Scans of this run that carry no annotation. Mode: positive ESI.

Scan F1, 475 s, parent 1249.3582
341.2021 = 10, 342.8695 = 9, 404.2781 = 9, 498.1443 = 17, 526.1339 = 11, 542.1495 = 9, 556.1699 = 11, 570.1819 = 17, 571.1749 = 29, 572.1744 = 9, 615.1671 = 100, 615.3317 = 9, 616.1714 = 82, 617.1763 = 45, 617.2667 = 11, 618.1880 = 9, 709.2502 = 9, 898.8718 = 11, 959.8519 = 11, 1001.8038 = 12, 1106.8751 = 10, 1133.9280 = 12, 1219.2413 = 12, 1231.3568 = 31, 1232.3547 = 43, 1233.3397 = 10, 1234.3593 = 15, 1249.3579 = 69.

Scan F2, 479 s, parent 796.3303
294.8690 = 6, 345.0364 = 7, 451.7447 = 8, 453.1756 = 6, 473.8399 = 10, 481.0413 = 8, 498.1580 = 8, 555.1685 = 7, 557.1645 = 18, 558.1628 = 12, 564.0305 = 8, 614.1676 = 21, 614.2084 = 7, 614.5939 = 7, 616.1735 = 100, 617.1807 = 55, 618.1814 = 12, 622.0271 = 7, 634.1844 = 8, 649.0128 = 7, 672.1170 = 9, 676.4794 = 8, 679.4799 = 9, 722.5900 = 9, 727.6384 = 9, 758.9941 = 7, 772.9993 = 8, 776.1975 = 7.

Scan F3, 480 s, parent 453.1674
200.9158 = 5, 221.0092 = 6, 251.0662 = 6, 277.0708 = 10, 298.0387 = 4, 324.2286 = 5, 337.2763 = 6, 341.9673 = 6, 342.2434 = 9, 346.7352 = 5, 348.8397 = 11, 371.8523 = 5, 371.9060 = 9, 388.9540 = 3, 388.9893 = 7, 391.4465 = 7, 393.1533 = 7, 395.0775 = 7, 395.1329 = 7, 401.1173 = 8, 410.9262 = 7, 411.0150 = 4, 420.9885 = 10, 421.4745 = 8, 432.3882 = 5, 434.9911 = 9, 440.4875 = 5, 453.1662 = 100.

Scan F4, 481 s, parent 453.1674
152.9441 = 10, 154.9344 = 6, 168.9857 = 8, 178.0453 = 8, 188.8919 = 6, 188.9575 = 10, 231.9102 = 10, 268.2698 = 10, 286.2725 = 5, 296.8545 = 6, 308.9730 = 7, 313.9580 = 10, 324.0315 = 6, 341.2537 = 6, 349.1334 = 8, 353.2173 = 7, 362.9335 = 9, 366.9255 = 13, 372.2937 = 8, 412.0688 = 9, 420.9354 = 8, 433.0589 = 14, 442.8842 = 8, 450.7384 = 5, 451.0342 = 6, 453.1645 = 100.

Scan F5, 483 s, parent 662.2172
115.0410 = 8, 306.0667 = 7, 335.9618 = 7, 357.9083 = 8, 366.9141 = 7, 400.2886 = 7, 460.5347 = 6, 460.8807 = 9, 513.5737 = 7, 556.3569 = 7, 557.1534 = 10, 558.1580 = 10, 559.1708 = 22, 560.1705 = 6, 570.1631 = 7, 591.8940 = 9, 616.1635 = 6, 617.1793 = 25, 618.1801 = 100, 619.1721 = 7, 620.1857 = 16, 638.9324 = 6, 640.0095 = 7, 647.1824 = 7, 648.1667 = 7, 659.9825 = 14, 660.1518 = 7, 662.2079 = 15.

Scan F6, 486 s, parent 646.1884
150.1267 = 4, 256.9661 = 5, 269.1116 = 5, 362.8578 = 4, 387.1937 = 6, 435.9131 = 6, 441.4363 = 5, 460.9022 = 4, 473.9091 = 5, 478.9265 = 5, 498.1463 = 5, 526.1249 = 4, 527.1371 = 5, 528.1538 = 5, 532.1405 = 7, 535.8059 = 5, 556.1317 = 5, 559.2760 = 4, 562.1224 = 4, 563.9264 = 4, 566.5383 = 5, 576.1094 = 4, 584.0617 = 5, 603.1711 = 4, 605.2012 = 5, 620.4496 = 5, 644.0087 = 100.

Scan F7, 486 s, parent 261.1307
107.0805 = 9, 112.9205 = 11, 125.9619 = 10, 136.9303 = 8, 145.9833 = 15, 146.0963 = 11, 161.1035 = 8, 167.0200 = 8, 181.1579 = 10, 195.8923 = 10, 197.9730 = 10, 202.8840 = 9, 203.1370 = 13, 216.0079 = 13, 222.1853 = 8, 231.0865 = 8, 239.9127 = 10, 240.9342 = 9, 246.2239 = 12, 257.0425 = 9, 258.9446 = 8, 259.0920 = 9, 259.2802 = 8, 261.1295 = 100.

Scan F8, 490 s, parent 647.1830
253.9568 = 8, 285.0917 = 8, 287.0239 = 12, 300.1175 = 11, 352.8545 = 11, 355.1687 = 10, 359.1179 = 8, 446.9730 = 9, 466.8861 = 8, 493.1421 = 9, 496.3426 = 11, 502.9667 = 10, 527.1479 = 13, 542.0894 = 12, 550.4720 = 9, 554.1385 = 9, 559.1629 = 8, 563.2742 = 8, 569.1703 = 8, 571.1282 = 8, 582.0240 = 8, 603.2003 = 9, 615.1761 = 8, 625.9992 = 9, 644.0097 = 100, 644.1094 = 10, 645.0060 = 25, 647.1830 = 10.

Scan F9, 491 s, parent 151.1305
94.0620 = 4, 120.0796 = 10, 122.0940 = 7, 134.0956 = 51, 135.1040 = 100, 136.1066 = 17, 148.1129 = 4, 151.1292 = 25.

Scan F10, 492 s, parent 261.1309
97.9698 = 10, 121.0826 = 12, 143.9943 = 10, 152.9564 = 8, 158.9309 = 7, 175.0281 = 14, 187.0718 = 12, 189.0506 = 8, 194.0000 = 13, 196.9634 = 6, 199.9353 = 15, 204.1418 = 9, 221.9778 = 5, 226.9003 = 8, 234.0823 = 12, 250.0738 = 9, 258.9767 = 14, 259.2810 = 17, 261.1306 = 100.

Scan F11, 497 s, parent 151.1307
120.0799 = 16, 134.0960 = 47, 135.1038 = 100, 136.1054 = 20, 148.1096 = 4, 151.1301 = 24.

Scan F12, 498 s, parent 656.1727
181.0909 = 4, 223.0881 = 4, 279.1515 = 4, 404.1123 = 5, 435.9504 = 4, 477.3162 = 4, 499.1310 = 4, 521.1243 = 4, 543.1650 = 4, 555.1911 = 7, 557.1592 = 50, 558.1678 = 11, 561.1271 = 4, 571.7800 = 5, 593.9924 = 4, 614.1766 = 18, 615.1689 = 4, 616.1772 = 100, 617.1769 = 60, 618.1820 = 12, 619.1835 = 4, 653.1367 = 4.

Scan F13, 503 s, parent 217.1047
98.9871 = 12, 100.9889 = 9, 105.0324 = 20, 106.0389 = 8, 133.9310 = 12, 137.9873 = 8, 146.9974 = 7, 147.9811 = 6, 153.0253 = 10, 156.9873 = 8, 160.1929 = 12, 160.9873 = 9, 173.9213 = 8, 174.9491 = 7, 174.9912 = 8, 176.8866 = 7, 177.8143 = 8, 178.9972 = 12, 183.1186 = 13, 186.0388 = 11, 189.0696 = 14, 196.9857 = 8, 197.0164 = 8, 203.1222 = 13, 211.0147 = 7, 217.1045 = 100.

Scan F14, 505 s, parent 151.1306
120.0802 = 6, 132.0033 = 8, 134.0953 = 46, 135.1040 = 100, 136.1056 = 19, 148.1126 = 4, 151.1294 = 27.

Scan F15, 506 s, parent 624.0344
289.9443 = 4, 393.9725 = 5, 475.9958 = 5, 540.0048 = 14, 558.0151 = 8, 622.0283 = 100.

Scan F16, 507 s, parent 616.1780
498.1434 = 4, 499.1453 = 4, 555.1647 = 8, 556.1594 = 4, 557.1633 = 57, 558.1644 = 20, 559.1642 = 4, 614.1759 = 8, 616.1765 = 100.

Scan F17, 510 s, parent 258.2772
118.9394 = 48, 129.9511 = 33, 140.0121 = 27, 140.9158 = 31, 160.9849 = 29, 166.9404 = 33, 190.9297 = 56, 194.1165 = 24, 198.9180 = 35, 216.1339 = 26, 233.0270 = 43, 247.0961 = 36, 247.9415 = 27, 258.2802 = 100.

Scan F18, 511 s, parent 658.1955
194.9298 = 7, 220.0901 = 7, 236.1545 = 7, 262.9602 = 10, 369.0713 = 7, 394.9392 = 7, 444.7837 = 7, 455.9975 = 7, 466.9508 = 8, 498.9934 = 8, 510.1968 = 8, 519.8578 = 8, 543.0732 = 7, 554.9122 = 7, 555.1541 = 7, 557.1587 = 44, 558.1686 = 23, 571.7897 = 7, 586.0596 = 7, 613.6520 = 7, 614.1790 = 13, 616.1756 = 100, 617.1750 = 59, 617.2909 = 10, 618.1906 = 7, 619.1898 = 13, 620.5488 = 7, 647.2046 = 8.

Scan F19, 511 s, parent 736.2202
324.8992 = 11, 337.8762 = 11, 338.9599 = 14, 346.0723 = 15, 418.9860 = 14, 508.1265 = 19, 597.1865 = 11, 599.1960 = 14, 600.1795 = 11, 621.3721 = 12, 629.1306 = 10, 631.1596 = 12, 632.1699 = 33, 633.1794 = 12, 643.1634 = 25, 644.0163 = 22, 647.8732 = 11, 658.1860 = 100, 659.1904 = 43, 660.1926 = 10, 674.1800 = 19, 699.2317 = 11, 716.1981 = 11, 717.2089 = 12, 718.2051 = 45, 719.1995 = 46, 720.2108 = 20, 736.2232 = 24.

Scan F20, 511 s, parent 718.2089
135.0019 = 12, 431.0114 = 12, 509.1409 = 10, 510.1294 = 10, 540.8393 = 12, 541.1309 = 10, 552.1542 = 13, 570.1333 = 10, 573.1655 = 21, 574.1432 = 10, 597.1903 = 11, 599.1687 = 13, 615.1785 = 16, 617.1442 = 10, 629.1713 = 10, 630.1593 = 14, 631.1661 = 15, 631.2036 = 29, 632.1746 = 39, 633.1683 = 13, 643.1708 = 10, 658.0443 = 12, 658.1843 = 100, 659.1830 = 52, 660.1955 = 14, 662.7855 = 12, 674.1699 = 12, 718.2065 = 35.

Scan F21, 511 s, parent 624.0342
289.9437 = 4, 351.9588 = 4, 393.9682 = 4, 455.9847 = 5, 477.9876 = 4, 540.0060 = 11, 558.0133 = 5, 622.0298 = 100.

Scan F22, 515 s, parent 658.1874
111.0439 = 7, 191.0616 = 7, 226.9153 = 7, 336.8816 = 8, 377.1363 = 7, 465.9919 = 10, 498.1419 = 13, 537.1055 = 7, 555.1603 = 7, 556.8638 = 6, 557.0892 = 8, 557.1578 = 30, 558.1579 = 13, 566.0312 = 7, 571.1851 = 8, 592.9741 = 9, 594.9434 = 9, 610.8987 = 8, 610.9872 = 7, 611.1496 = 9, 614.1772 = 7, 615.1854 = 8, 616.1762 = 100, 617.1793 = 47, 618.1838 = 12, 625.2640 = 10, 626.2501 = 10, 636.1784 = 8.

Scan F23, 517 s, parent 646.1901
182.0805 = 6, 288.9050 = 5, 337.1192 = 7, 386.9704 = 5, 395.1170 = 5, 445.1236 = 5, 449.9612 = 6, 472.0176 = 7, 497.9313 = 5, 517.8492 = 6, 522.1380 = 6, 540.1589 = 6, 567.1636 = 5, 584.8651 = 5, 591.8892 = 5, 595.8031 = 5, 603.0145 = 5, 603.1788 = 9, 604.1600 = 5, 615.2205 = 5, 616.9001 = 5, 631.1526 = 6, 632.1592 = 7, 642.4991 = 6, 643.0541 = 5, 644.0087 = 100, 644.1965 = 10, 646.1851 = 25.

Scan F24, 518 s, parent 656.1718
308.9739 = 15, 313.1122 = 10, 378.8621 = 14, 378.9629 = 13, 382.9250 = 11, 391.4583 = 11, 394.7887 = 13, 451.2033 = 15, 474.2080 = 15, 496.1520 = 11, 543.1650 = 11, 545.1706 = 10, 557.1567 = 23, 558.1684 = 17, 570.0966 = 10, 571.1710 = 13, 576.1380 = 13, 582.0144 = 11, 587.9109 = 11, 593.0422 = 11, 614.1811 = 17, 616.1762 = 100, 617.1828 = 48, 618.1756 = 16, 625.2774 = 10, 634.1945 = 12, 652.2621 = 13, 653.9507 = 13.

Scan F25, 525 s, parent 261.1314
101.9474 = 11, 142.9787 = 8, 152.9982 = 5, 158.9283 = 8, 174.9280 = 7, 190.9791 = 10, 193.0890 = 4, 200.8537 = 6, 203.0229 = 7, 206.0143 = 6, 207.0669 = 5, 208.1279 = 4, 215.0671 = 7, 217.0827 = 7, 217.1238 = 10, 220.9352 = 8, 222.1848 = 7, 223.8229 = 6, 228.9374 = 9, 228.9766 = 4, 238.9488 = 7, 240.1501 = 8, 259.1079 = 9, 259.2776 = 8, 261.1303 = 100.

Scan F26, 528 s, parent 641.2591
175.9826 = 40, 261.0691 = 53, 263.1248 = 52, 266.8992 = 40, 312.0179 = 43, 313.0488 = 35, 314.9427 = 50, 328.7813 = 34, 337.0644 = 51, 341.2169 = 39, 346.0796 = 50, 353.0303 = 33, 361.1499 = 57, 371.1574 = 36, 375.2025 = 41, 396.9151 = 41, 412.1646 = 36, 429.8468 = 55, 430.1832 = 100, 497.8291 = 39, 561.9713 = 32, 563.8696 = 67, 573.2039 = 64, 574.1047 = 44, 592.2233 = 45, 609.0065 = 31, 629.1003 = 36, 641.2683 = 32.

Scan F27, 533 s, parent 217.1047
133.9287 = 6, 136.9303 = 11, 174.0736 = 8, 177.0005 = 6, 195.1159 = 12, 217.1031 = 100.

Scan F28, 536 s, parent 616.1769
107.9680 = 8, 121.0979 = 7, 216.9597 = 8, 281.1303 = 6, 290.9859 = 6, 316.9840 = 10, 342.9692 = 6, 360.0540 = 8, 412.0810 = 7, 416.9027 = 6, 431.9663 = 7, 486.8248 = 6, 495.9039 = 9, 498.1355 = 11, 503.8377 = 7, 507.2386 = 6, 511.1997 = 9, 530.9567 = 7, 536.9905 = 7, 539.4885 = 7, 555.1324 = 8, 555.8009 = 6, 556.1740 = 7, 557.1631 = 65, 558.1665 = 32, 572.0087 = 7, 614.1769 = 16, 616.1743 = 100.

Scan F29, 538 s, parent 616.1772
175.9747 = 7, 184.0409 = 6, 223.8885 = 6, 230.1195 = 8, 343.2198 = 6, 358.1343 = 7, 390.0224 = 7, 441.1896 = 6, 484.1323 = 6, 496.8927 = 6, 498.1517 = 13, 533.0223 = 7, 537.0551 = 7, 543.1455 = 17, 544.1442 = 9, 545.1940 = 7, 546.4680 = 6, 555.1668 = 10, 556.1645 = 9, 556.9767 = 9, 557.1612 = 45, 558.1679 = 41, 559.1702 = 12, 575.9423 = 7, 580.4312 = 7, 594.8271 = 8, 614.1677 = 8, 616.1741 = 100.

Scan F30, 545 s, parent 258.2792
101.9496 = 32, 136.1189 = 31, 169.9730 = 36, 171.1374 = 36, 187.0094 = 35, 190.9243 = 30, 192.9095 = 18, 209.0220 = 16, 215.0031 = 33, 216.9510 = 24, 219.0079 = 28, 240.2645 = 21, 242.9931 = 38, 243.2103 = 34, 249.9450 = 21, 256.3030 = 21, 258.2758 = 100.

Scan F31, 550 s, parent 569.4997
112.0340 = 10, 170.1523 = 100, 171.1559 = 36, 180.0186 = 8, 213.1917 = 12, 251.0663 = 11, 256.1023 = 12, 258.9544 = 11, 265.0525 = 11, 265.9476 = 10, 270.1378 = 10, 292.9005 = 11, 294.8760 = 10, 305.0162 = 17, 308.9321 = 8, 308.9811 = 9, 322.9721 = 9, 329.1497 = 8, 339.2975 = 39, 340.3102 = 13, 394.0063 = 12, 400.3605 = 9, 457.9461 = 9, 485.8769 = 10, 488.2795 = 13, 496.7243 = 10, 520.8884 = 10, 569.4974 = 60.

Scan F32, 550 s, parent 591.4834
133.0871 = 15, 194.9437 = 10, 210.9687 = 11, 230.9989 = 8, 306.8996 = 10, 338.4142 = 9, 344.1867 = 11, 368.9796 = 9, 440.2664 = 9, 444.9139 = 7, 447.0154 = 11, 447.3605 = 8, 448.3624 = 9, 458.0143 = 13, 458.9390 = 8, 470.6956 = 12, 475.5267 = 8, 483.0602 = 11, 488.7326 = 8, 504.8748 = 8, 521.9109 = 13, 524.0638 = 9, 524.5651 = 10, 547.1476 = 8, 547.4946 = 11, 552.9636 = 8, 589.3614 = 14, 591.4789 = 100.

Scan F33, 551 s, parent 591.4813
158.0291 = 9, 240.8757 = 8, 250.0363 = 11, 283.9942 = 12, 319.0960 = 7, 335.1709 = 10, 339.9464 = 12, 348.9552 = 9, 358.9448 = 12, 377.2643 = 9, 379.3197 = 8, 422.8693 = 7, 426.3141 = 14, 465.3740 = 8, 471.0284 = 8, 499.0693 = 9, 503.0654 = 9, 524.1049 = 10, 524.5197 = 14, 527.5643 = 8, 532.8390 = 7, 535.2260 = 8, 547.2316 = 11, 552.8234 = 15, 556.4653 = 9, 562.8261 = 9, 585.1882 = 8, 591.4840 = 100.

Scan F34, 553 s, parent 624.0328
393.9688 = 10, 455.9901 = 5, 475.9949 = 8, 477.9866 = 9, 540.0060 = 15, 622.0292 = 100, 624.0244 = 5.

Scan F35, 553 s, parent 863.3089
135.0020 = 10, 205.9060 = 8, 242.2836 = 48, 243.2903 = 22, 382.9292 = 9, 387.8286 = 15, 389.9597 = 12, 527.8386 = 11, 551.7944 = 8, 558.0222 = 8, 584.1390 = 12, 622.0277 = 100, 623.0196 = 26, 625.0241 = 9, 635.0752 = 9, 660.9476 = 12, 665.1807 = 9, 669.9578 = 10, 690.7794 = 9, 698.3007 = 11, 702.8099 = 13, 707.3018 = 14, 762.7056 = 15, 773.7657 = 14, 778.2953 = 10, 787.9416 = 10, 817.3735 = 8, 834.9178 = 10.

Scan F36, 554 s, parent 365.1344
52.9277 = 5, 101.9455 = 7, 136.9234 = 11, 151.9391 = 12, 187.0175 = 9, 188.9166 = 9, 195.1688 = 8, 224.9709 = 10, 230.9415 = 10, 237.0239 = 13, 243.0923 = 8, 244.9203 = 8, 251.0821 = 8, 280.9201 = 11, 290.8875 = 13, 303.1560 = 11, 309.9263 = 10, 317.1293 = 8, 333.3224 = 7, 339.2457 = 11, 345.1732 = 8, 349.2897 = 6, 351.2825 = 10, 362.2932 = 6, 362.9943 = 8, 363.2143 = 9, 365.1335 = 100.

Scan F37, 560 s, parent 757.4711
135.0020 = 10, 198.9658 = 9, 244.1145 = 6, 286.9534 = 9, 340.2365 = 7, 390.9745 = 5, 453.8838 = 7, 516.9037 = 6, 539.8727 = 5, 552.9525 = 11, 565.1990 = 7, 566.1173 = 8, 569.7409 = 6, 611.9232 = 5, 619.8901 = 5, 633.1860 = 8, 644.0142 = 7, 645.8489 = 5, 646.0259 = 6, 676.9408 = 5, 678.8788 = 7, 685.3450 = 8, 691.8890 = 7, 713.7689 = 9, 715.0510 = 5, 715.3703 = 7, 737.1940 = 9, 757.4730 = 100.

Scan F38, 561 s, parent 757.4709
126.0558 = 5, 129.1040 = 5, 226.9485 = 5, 299.1635 = 5, 311.0206 = 4, 400.8306 = 5, 418.0090 = 7, 426.8937 = 5, 462.9771 = 5, 466.7274 = 4, 494.7968 = 6, 599.1700 = 5, 603.7141 = 5, 604.2864 = 4, 609.1151 = 4, 616.8116 = 4, 631.5792 = 5, 632.1696 = 4, 644.0059 = 4, 644.0392 = 6, 663.0983 = 5, 688.7617 = 4, 718.0821 = 5, 722.1571 = 6, 724.2766 = 4, 753.6197 = 5, 753.8492 = 5, 757.4702 = 100.

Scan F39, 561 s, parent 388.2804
157.0124 = 10, 171.0619 = 8, 179.0667 = 12, 192.9233 = 10, 227.0714 = 9, 227.1074 = 13, 232.9633 = 13, 248.9863 = 10, 250.1685 = 9, 258.0361 = 10, 262.1799 = 11, 274.9183 = 13, 285.1794 = 9, 287.1388 = 13, 293.1765 = 12, 296.9610 = 11, 299.1256 = 14, 326.9257 = 11, 332.1281 = 9, 336.9915 = 17, 340.9342 = 13, 341.2393 = 8, 343.8951 = 9, 358.0366 = 16, 369.0256 = 15, 386.3641 = 9, 388.2808 = 100.

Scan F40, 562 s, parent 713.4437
127.0364 = 9, 196.1628 = 5, 229.1003 = 8, 249.1402 = 7, 315.0029 = 6, 316.9771 = 7, 335.7906 = 5, 338.1068 = 6, 394.9907 = 7, 414.8898 = 7, 439.9450 = 8, 447.9164 = 7, 470.8857 = 6, 524.7703 = 7, 591.8025 = 7, 616.8461 = 6, 618.1914 = 8, 619.8403 = 6, 626.8365 = 6, 634.3231 = 7, 641.9297 = 5, 652.7507 = 6, 658.1823 = 6, 670.8441 = 6, 674.2040 = 7, 693.1194 = 7, 704.1718 = 7, 713.4451 = 100.

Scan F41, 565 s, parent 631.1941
223.1714 = 51, 303.8355 = 56, 317.2025 = 53, 338.3592 = 51, 457.8182 = 52, 473.3417 = 39, 484.2024 = 45, 498.1497 = 40, 499.1601 = 47, 500.8935 = 46, 536.6401 = 54, 537.9041 = 40, 544.1515 = 44, 554.8980 = 64, 556.3757 = 41, 557.1603 = 99, 558.1604 = 48, 559.1675 = 56, 565.8990 = 45, 571.1847 = 100, 572.1821 = 85, 584.5284 = 44, 589.8430 = 42, 604.0757 = 44, 624.0787 = 44, 628.3968 = 49, 629.4449 = 52, 631.1897 = 68.

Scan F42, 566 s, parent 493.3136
134.9996 = 6, 142.0592 = 7, 156.0760 = 5, 157.0547 = 7, 188.9165 = 7, 200.1014 = 6, 243.1140 = 6, 255.0427 = 5, 270.9725 = 7, 288.9288 = 7, 292.1243 = 7, 297.1564 = 6, 331.2146 = 7, 365.1626 = 8, 381.1823 = 5, 384.2660 = 4, 390.1403 = 4, 406.9058 = 7, 410.1642 = 5, 412.9460 = 4, 413.9496 = 8, 424.0117 = 7, 426.8770 = 4, 432.0242 = 5, 438.9059 = 7, 439.1853 = 5, 491.2701 = 5, 493.3108 = 100.

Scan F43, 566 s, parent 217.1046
135.9239 = 4, 162.9225 = 5, 165.0046 = 6, 167.0381 = 8, 192.1279 = 7, 214.1080 = 8, 217.1033 = 100.

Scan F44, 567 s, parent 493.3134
113.0411 = 5, 140.1467 = 5, 155.0633 = 4, 171.0593 = 4, 199.0920 = 4, 215.0876 = 5, 233.0908 = 5, 243.1141 = 4, 255.9048 = 4, 259.8647 = 4, 298.8399 = 5, 330.9358 = 4, 341.1914 = 5, 344.8923 = 3, 365.1323 = 4, 365.9123 = 3, 381.1884 = 7, 408.1795 = 3, 419.4057 = 4, 443.1902 = 4, 454.5113 = 4, 469.1295 = 4, 471.1880 = 3, 475.4442 = 4, 482.0939 = 4, 491.3099 = 4, 491.3628 = 4, 493.3123 = 100.

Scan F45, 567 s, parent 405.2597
177.9259 = 12, 181.0428 = 11, 202.9579 = 9, 236.1454 = 9, 250.9181 = 9, 264.2690 = 7, 293.1355 = 9, 297.0055 = 11, 309.8388 = 6, 316.0493 = 14, 341.2465 = 15, 342.8919 = 11, 359.9861 = 12, 362.8958 = 9, 365.1589 = 10, 369.0025 = 8, 381.8394 = 5, 387.3034 = 12, 395.9920 = 6, 405.2629 = 100.

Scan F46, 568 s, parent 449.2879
149.0217 = 13, 206.9096 = 16, 219.9160 = 10, 223.9512 = 10, 250.1810 = 12, 256.9247 = 10, 264.2737 = 10, 272.9945 = 8, 279.8771 = 13, 298.9673 = 12, 309.9685 = 9, 320.8475 = 10, 320.8903 = 9, 337.1534 = 12, 339.3045 = 8, 359.2508 = 10, 365.8249 = 15, 377.1985 = 12, 379.1259 = 14, 379.1996 = 14, 383.0110 = 15, 387.8286 = 8, 401.0099 = 12, 407.9465 = 9, 415.9810 = 13, 434.1451 = 8, 447.2722 = 9, 449.2874 = 100.

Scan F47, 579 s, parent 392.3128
135.0043 = 5, 149.0241 = 15, 162.9837 = 10, 167.0330 = 6, 167.9500 = 10, 170.9292 = 6, 189.9712 = 5, 202.9522 = 11, 202.9749 = 6, 235.8610 = 7, 246.1522 = 8, 272.9616 = 7, 287.9921 = 5, 298.9397 = 8, 313.9547 = 6, 329.9048 = 8, 330.1832 = 7, 330.9865 = 9, 349.0055 = 8, 349.1795 = 15, 352.8959 = 6, 369.9590 = 7, 371.2655 = 14, 373.0277 = 7, 373.8546 = 7, 375.2914 = 6, 386.9080 = 5, 392.3136 = 100.

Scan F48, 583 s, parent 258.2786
138.8913 = 6, 140.9205 = 5, 174.9624 = 7, 175.9985 = 6, 188.9549 = 4, 201.0880 = 5, 206.9238 = 3, 212.9651 = 8, 220.9649 = 5, 243.0272 = 4, 250.9366 = 6, 256.0991 = 6, 256.2980 = 10, 258.2782 = 100.

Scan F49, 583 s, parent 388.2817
145.0135 = 12, 156.9600 = 15, 196.9496 = 12, 236.1729 = 11, 255.0523 = 12, 255.1540 = 8, 263.0022 = 9, 266.0936 = 8, 270.8677 = 6, 272.9385 = 9, 278.0952 = 8, 292.9038 = 7, 304.8945 = 8, 320.0244 = 10, 327.3828 = 11, 332.1606 = 15, 334.0349 = 13, 349.1930 = 9, 360.2919 = 12, 360.9383 = 12, 368.3070 = 8, 371.2117 = 10, 383.0693 = 6, 384.7500 = 6, 386.2231 = 8, 388.2801 = 100.

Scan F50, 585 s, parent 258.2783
120.0751 = 5, 130.0850 = 6, 160.9597 = 3, 160.9951 = 7, 170.9604 = 7, 195.8702 = 5, 210.8877 = 7, 217.8607 = 5, 220.0458 = 5, 233.2610 = 5, 238.9213 = 6, 255.8157 = 6, 256.2634 = 6, 256.2968 = 20, 258.2780 = 100.

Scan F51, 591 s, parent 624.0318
331.9515 = 5, 393.9712 = 4, 413.9773 = 4, 455.9848 = 5, 475.9938 = 5, 477.9882 = 5, 540.0044 = 12, 558.0167 = 5, 622.0309 = 100.

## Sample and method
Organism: Streptococcus infantis
Instrument: maXis
Material: biofilm extract
Project: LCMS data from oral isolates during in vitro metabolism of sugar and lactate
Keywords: oral bacteria
